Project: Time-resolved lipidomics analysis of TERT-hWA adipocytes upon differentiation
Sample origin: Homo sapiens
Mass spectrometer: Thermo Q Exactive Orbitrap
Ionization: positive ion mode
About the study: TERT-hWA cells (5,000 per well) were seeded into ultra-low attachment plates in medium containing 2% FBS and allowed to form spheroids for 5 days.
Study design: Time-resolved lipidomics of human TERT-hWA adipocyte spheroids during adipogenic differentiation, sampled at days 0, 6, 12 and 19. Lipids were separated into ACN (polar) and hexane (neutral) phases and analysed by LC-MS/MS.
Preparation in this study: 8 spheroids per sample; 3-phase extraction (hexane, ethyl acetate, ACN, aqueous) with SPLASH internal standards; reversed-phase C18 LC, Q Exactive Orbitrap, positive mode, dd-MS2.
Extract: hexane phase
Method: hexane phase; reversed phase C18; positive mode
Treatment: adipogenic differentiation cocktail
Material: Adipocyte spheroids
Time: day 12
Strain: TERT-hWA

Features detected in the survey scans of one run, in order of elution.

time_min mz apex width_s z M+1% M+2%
17.83 569.4339 3.9e5 38 - - -
17.83 624.8480 2.4e5 723 - - -
17.83 255.0589 2.0e5 46 - - -
17.83 553.4600 1.5e5 38 1 47 -
17.83 773.6068 1.3e5 16 - - -
17.83 274.8816 9.0e4 742 - - -
17.83 256.8507 6.9e4 228 - - -
17.83 567.3216 6.8e4 46 - - -
17.83 863.7531 6.2e4 11 - - -
17.83 415.2726 6.0e4 30 - - -
17.83 468.8156 5.9e4 32 - - -
17.83 260.1939 5.7e4 94 - - -
17.83 349.0604 5.6e4 19 - - -
17.83 400.2975 4.8e4 35 - - -
17.87 422.3269 7.7e4 429 - - -
17.87 344.1047 7.1e4 443 - - -
17.87 276.8787 5.7e4 49 - - -
17.87 927.7956 5.5e4 11 - - -
17.87 408.2305 5.0e4 19 - - -
17.92 922.7861 2.9e5 11 1 60 25
17.92 835.6795 1.4e5 19 1 61 -
17.92 369.8880 1.2e5 440 - - -
17.92 548.8288 1.0e5 443 - - -
17.92 428.1992 8.1e4 333 - - -
17.92 425.2152 7.5e4 51 - - -
17.96 863.6542 4.2e5 41 1 57 -
17.96 284.9104 2.3e5 747 - - -
17.96 284.9935 7.0e4 118 - - -
18.01 726.6592 3.0e5 14 1 43 -
18.01 856.7380 1.5e5 11 - - -
18.01 922.8412 9.5e4 30 - - -
18.01 872.7409 8.8e4 11 - - -
18.01 552.1974 8.6e4 505 - - -
18.01 272.1493 8.6e4 390 - - -
18.01 272.2585 5.7e4 54 - - -
18.05 372.3195 1.1e5 419 - - -
18.05 560.4232 8.9e4 261 - - -
18.05 377.3265 6.9e4 54 - - -
18.05 308.2066 5.5e4 16 - - -
18.10 1027.6423 3.8e5 14 1 61 -
18.10 959.6502 3.6e5 16 1 65 -
18.10 934.8104 3.5e5 16 1 61 -
18.10 830.7222 3.1e5 46 1 50 -
18.10 868.7887 2.8e5 16 - - -
18.10 949.6255 1.7e5 11 1 73 -
18.10 1017.6056 1.7e5 14 1 78 -
18.10 908.6519 1.6e5 16 - - -
18.10 583.3772 1.3e5 81 - - -
18.10 399.3084 1.0e5 258 - - -
18.10 257.1904 9.3e4 323 - - -
18.10 322.2225 5.6e4 16 - - -
18.14 802.6987 2.2e5 11 - - -
18.14 909.6615 1.7e5 14 - - -
18.14 575.5043 1.7e5 11 - - -
18.14 921.8305 1.3e5 27 - - -
18.14 279.2318 1.1e5 172 - - -
18.14 326.2538 9.9e4 336 - - -
18.14 381.3403 9.2e4 24 - - -
18.14 563.3688 8.8e4 27 - - -
18.14 261.1310 8.2e4 331 - - -
18.14 283.2264 7.4e4 35 - - -
18.14 434.7801 7.0e4 22 - - -
18.19 792.9562 1.9e5 19 - - -
18.19 584.4735 1.5e5 250 - - -
18.19 311.2565 7.6e4 41 - - -
18.19 272.2221 6.5e4 41 - - -
18.19 303.2889 4.9e4 14 - - -
18.23 991.5964 1.6e5 19 - - -
18.23 792.8495 1.5e5 14 - - -
18.23 279.1797 1.2e5 382 - - -
18.23 409.3719 9.9e4 62 - - -
18.23 252.9973 8.3e4 108 - - -
18.23 613.1836 7.0e4 95 - - -
18.28 933.6364 3.6e5 16 1 52 -
18.28 1001.6250 3.3e5 19 1 74 -
18.28 775.6822 3.1e5 16 1 71 -
18.28 856.7381 2.6e5 38 1 68 -
18.28 1069.6097 2.0e5 11 1 55 -
18.28 908.7907 1.9e5 22 1 61 -
18.28 336.3109 1.8e5 1306 - - -
18.28 1137.6014 1.4e5 11 - - -
18.28 453.3983 1.0e5 868 - - -
18.28 271.1522 6.8e4 84 - - -
18.28 263.0812 5.8e4 24 - - -
18.32 792.8277 3.7e5 14 - - -
18.32 766.7505 2.2e5 14 - - -
18.32 766.6350 2.1e5 16 - - -
18.32 493.4251 2.0e5 24 - - -
18.32 495.4404 1.4e5 11 - - -
18.32 923.6088 1.3e5 19 - - -
18.32 836.7306 1.0e5 11 - - -
18.32 318.1909 7.1e4 127 - - -
18.32 766.5805 6.6e4 19 - - -
18.32 304.2998 6.3e4 33 - - -
18.32 422.2899 5.3e4 11 - - -
18.37 836.7682 3.7e5 19 1 48 -
18.37 844.8053 1.1e5 22 - - -
18.37 918.6840 9.1e4 19 - - -
18.37 1187.9407 8.4e4 19 - - -
18.37 582.5092 8.3e4 40 - - -
